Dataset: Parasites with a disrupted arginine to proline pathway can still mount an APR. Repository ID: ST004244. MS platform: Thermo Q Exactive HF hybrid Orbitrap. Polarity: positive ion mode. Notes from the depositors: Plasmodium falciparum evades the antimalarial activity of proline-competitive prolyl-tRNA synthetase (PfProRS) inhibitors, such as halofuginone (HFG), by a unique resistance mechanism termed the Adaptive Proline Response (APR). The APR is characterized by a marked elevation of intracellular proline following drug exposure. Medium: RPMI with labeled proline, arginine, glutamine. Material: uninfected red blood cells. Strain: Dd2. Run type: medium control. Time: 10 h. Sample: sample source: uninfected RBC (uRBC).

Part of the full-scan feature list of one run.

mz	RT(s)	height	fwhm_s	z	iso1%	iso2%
92.588	111	4.3e5	3	-	-	-
250.988	112	3.6e6	2	-	-	-
98.984	112	1.3e6	7	-	-	-
409.331	112	1.2e6	2	1	22	-
243.210	112	1.0e6	3	-	-	-
175.148	112	8.6e5	3	-	-	-
272.969	112	7.6e5	4	-	-	-
95.085	112	7.4e5	2	-	-	-
372.361	112	7.0e5	3	-	-	-
182.962	112	7.0e5	4	-	-	-
81.070	112	6.1e5	2	-	-	-
119.086	112	5.9e5	3	-	-	-
421.317	112	5.2e5	4	1	31	-
399.325	112	4.4e5	3	1	24	-
270.279	112	4.3e5	6	1	22	-
223.988	112	2.3e6	5	1	8	-
393.285	112	6.9e5	5	1	25	-
109.101	112	5.9e5	2	-	-	-
277.128	113	9.5e5	6	-	-	-
381.314	113	6.9e5	5	1	34	-
522.238	113	5.9e5	5	1	28	-
449.148	113	9.7e5	5	1	23	-
77.957	113	7.4e5	2	-	-	-
723.600	114	1.9e6	3	1	48	17
674.643	114	8.0e5	3	1	42	-
672.629	114	5.3e5	3	1	47	-
746.676	114	2.3e6	3	1	53	14
77.956	114	9.4e5	3	-	-	-
77.957	114	6.2e5	2	-	-	-
670.611	114	5.7e5	4	-	-	-
78.068	114	4.4e5	3	-	-	-
72.068	114	4.2e5	4	-	-	-
267.172	114	2.7e6	3	-	-	-
634.612	114	5.6e5	4	-	-	-
645.600	114	5.2e5	3	-	-	-
211.109	114	4.6e5	3	-	-	-
629.605	115	1.7e6	4	-	-	-
620.597	115	2.2e6	3	1	45	-
644.597	115	1.1e6	3	-	-	-
602.587	115	8.8e5	3	1	43	-
